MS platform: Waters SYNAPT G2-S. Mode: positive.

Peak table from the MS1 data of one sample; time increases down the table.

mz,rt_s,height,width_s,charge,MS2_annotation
365.231,368,7.9e3,17,-,
507.254,368,7.3e3,46,1,
119.086,368,7.2e3,17,-,
349.236,368,7.1e3,32,-,
203.070,368,6.2e3,20,-,
489.247,368,5.3e3,29,-,
317.211,368,5.3e3,20,-,
159.117,368,5.0e3,25,-,
245.116,368,4.9e3,41,-,
299.201,368,4.5e3,29,-,
282.111,368,4.4e3,20,-,
207.101,368,3.6e3,25,-,
205.123,368,3.2e3,13,-,
471.220,368,2.8e3,20,-,
147.080,368,2.7e3,41,-,
457.203,373,1.1e5,12,-,
297.220,373,9.0e3,16,-,
549.264,373,6.7e3,20,-,
205.158,373,5.2e3,16,-,
151.112,373,4.5e3,16,-,
133.101,373,4.3e3,33,-,
360.273,373,3.9e3,12,-,
479.185,373,3.7e3,32,-,
463.158,373,3.4e3,12,-,
161.096,373,3.3e3,16,-,
354.226,373,3.3e3,37,-,
381.189,373,3.1e3,42,-,
291.118,373,3.0e3,16,-,
411.161,376,3.9e4,17,-,
297.167,376,1.1e4,17,-,
235.130,376,9.9e3,17,-,
217.032,376,8.8e3,17,-,
269.190,376,8.0e3,20,-,
191.106,376,6.2e3,29,-,
121.101,376,5.8e3,25,-,
145.101,376,5.1e3,25,-,
333.242,376,5.0e3,20,-,
260.097,376,4.4e3,16,-,
149.096,376,4.0e3,32,-,
195.138,376,4.0e3,34,-,
251.179,376,4.0e3,20,-,
281.135,376,2.7e3,24,-,
409.145,376,2.7e3,34,-,
177.127,376,2.6e3,20,-,
288.159,380,9.3e4,20,1,
365.119,380,5.1e4,16,1,
505.238,380,2.7e4,16,1,
358.258,380,2.1e4,24,-,
285.181,380,1.5e4,29,-,
271.205,380,1.3e4,16,1,
310.140,380,1.1e4,33,-,
253.195,380,1.0e4,16,1,
535.247,380,1.0e4,25,1,
289.217,380,8.6e3,20,-,
490.262,380,8.1e3,16,-,
189.090,380,5.5e3,24,-,
435.197,380,4.7e3,24,-,
477.172,380,4.6e3,24,-,
526.262,380,3.9e3,17,-,
165.091,380,3.4e3,16,-,
279.157,380,2.8e3,75,-,
232.997,380,2.8e3,58,-,
167.086,385,6.6e5,17,1,
165.070,385,1.3e5,13,-,
152.062,385,7.8e4,17,1,
336.216,385,5.0e4,13,1,
201.054,385,4.4e4,12,-,
166.075,385,3.5e4,13,-,
155.085,385,2.6e4,20,-,
163.054,385,9.6e3,20,-,
453.208,385,9.3e3,17,1,
192.081,385,8.0e3,25,1,
164.061,385,4.8e3,29,-,
327.142,385,4.3e3,13,-,
150.047,385,4.0e3,29,-,
128.062,385,3.7e3,17,-,
169.065,385,2.9e3,29,-,
139.055,385,2.8e3,34,-,
367.135,388,7.4e4,17,1,
287.200,388,4.2e4,17,-,C19H27O2+
351.140,388,2.7e4,29,-,
344.242,388,2.5e4,22,-,
503.223,388,2.0e4,24,-,
199.021,388,2.0e4,20,-,
293.135,388,9.1e3,17,-,
463.230,388,5.7e3,25,-,
353.155,388,4.9e3,29,-,
389.119,388,4.2e3,20,-,
453.171,388,4.2e3,17,-,
172.976,388,4.1e3,29,-,
362.232,388,4.0e3,25,-,
123.117,388,3.5e3,20,-,
349.199,388,3.3e3,34,-,
550.268,388,3.1e3,22,-,
249.110,388,2.7e3,22,-,
237.147,388,2.7e3,41,-,
481.200,388,2.7e3,29,-,
302.232,393,1.5e5,17,1,
213.091,393,6.0e4,17,-,C14H13O2+
529.259,393,1.6e4,24,1,
491.187,393,1.2e4,29,-,
492.221,393,7.3e3,13,-,
135.117,393,6.5e3,17,-,
533.270,393,6.3e3,22,-,
299.236,393,4.5e3,13,-,
181.065,393,4.0e3,17,-,
437.177,393,3.2e3,24,-,
277.216,393,2.8e3,20,-,
274.143,397,3.5e4,17,1,
296.125,397,2.5e4,29,-,
465.171,397,1.2e4,29,-,
355.262,397,7.2e3,29,-,
480.210,397,3.2e3,20,-,
314.232,401,7.0e5,16,1,
441.114,401,2.4e4,12,-,
356.242,401,2.4e4,20,1,
430.293,401,1.7e4,16,-,
277.141,401,7.1e3,29,-,
295.151,401,6.5e3,20,-,
316.191,401,6.1e3,17,-,
204.087,401,3.8e3,16,-,
138.055,401,2.7e3,20,-,
326.232,401,2.7e3,12,-,
338.232,405,4.5e4,17,-,
475.194,405,7.1e3,20,-,
149.096,405,6.2e3,12,-,
439.193,405,6.1e3,37,1,
451.192,405,5.2e3,20,-,
131.086,405,3.9e3,17,-,
358.258,409,4.3e5,12,-,
219.174,409,9.6e3,29,-,
391.135,409,8.9e3,25,-,
476.189,409,6.7e3,37,-,
321.167,409,6.3e3,20,-,
161.132,409,5.2e3,16,-,
535.286,413,1.1e5,20,-,C27H44NaO9+
257.226,413,6.8e4,20,-,
441.208,413,2.8e4,17,-,
317.250,413,4.9e3,17,-,
453.171,413,4.8e3,12,-,
300.159,413,4.8e3,29,-,
147.117,413,3.8e3,29,-,
485.233,413,3.6e3,12,-,
189.164,413,3.3e3,37,-,
175.148,413,3.2e3,17,-,
265.178,413,3.2e3,17,-,
369.151,413,3.2e3,17,-,
323.183,413,3.0e3,42,-,
487.228,413,2.8e3,24,-,
328.248,417,1.4e5,17,1,
209.117,417,7.5e4,12,-,
261.109,417,3.5e4,17,1,
181.086,417,3.0e4,36,-,
340.248,417,9.1e3,17,-,
489.244,422,5.8e4,13,-,
255.210,422,5.7e4,17,1,C19H27+
414.299,422,5.6e4,20,1,
437.213,422,2.5e4,17,1,
273.221,422,1.6e4,22,-,
251.127,422,8.9e3,12,-,
413.177,422,8.6e3,12,-,
203.179,422,5.0e3,17,-,
455.223,422,4.9e3,17,-,
479.223,422,4.2e3,17,-,
449.251,422,3.8e3,25,-,
215.179,422,3.4e3,17,-,
199.148,422,3.4e3,22,-,
173.132,422,2.7e3,22,-,
523.248,422,2.6e3,12,-,
384.273,425,4.5e3,22,-,
250.177,430,2.7e3,12,-,
339.267,430,2.7e3,37,-,
342.263,434,2.1e4,17,1,
355.262,434,1.6e4,17,-,
513.265,434,5.6e3,12,-,
373.272,434,5.1e3,17,-,
357.277,437,1.2e4,20,1,
591.311,437,1.2e4,24,-,
288.289,442,1.3e4,16,1,
167.085,442,4.1e3,16,-,
437.213,445,1.0e4,20,-,
419.202,445,3.5e3,16,-,
416.315,450,3.1e4,13,-,
449.249,454,3.2e3,16,-,
209.117,458,9.7e4,28,-,C12H17O3+
398.240,462,3.5e4,15,-,
316.321,470,1.4e4,16,-,
337.104,482,7.9e3,12,-,
337.234,482,2.7e3,16,-,
307.187,486,4.9e3,12,1,
359.239,490,4.3e4,12,1,
332.330,490,3.6e3,15,1,
395.240,493,2.8e3,28,-,
271.188,498,3.6e3,31,-,
365.135,518,5.1e4,16,1,
381.109,518,4.7e3,12,-,
139.988,518,4.6e3,161,1,
335.219,518,3.9e3,16,1,
335.125,521,4.1e4,12,1,
421.231,521,1.9e4,20,-,
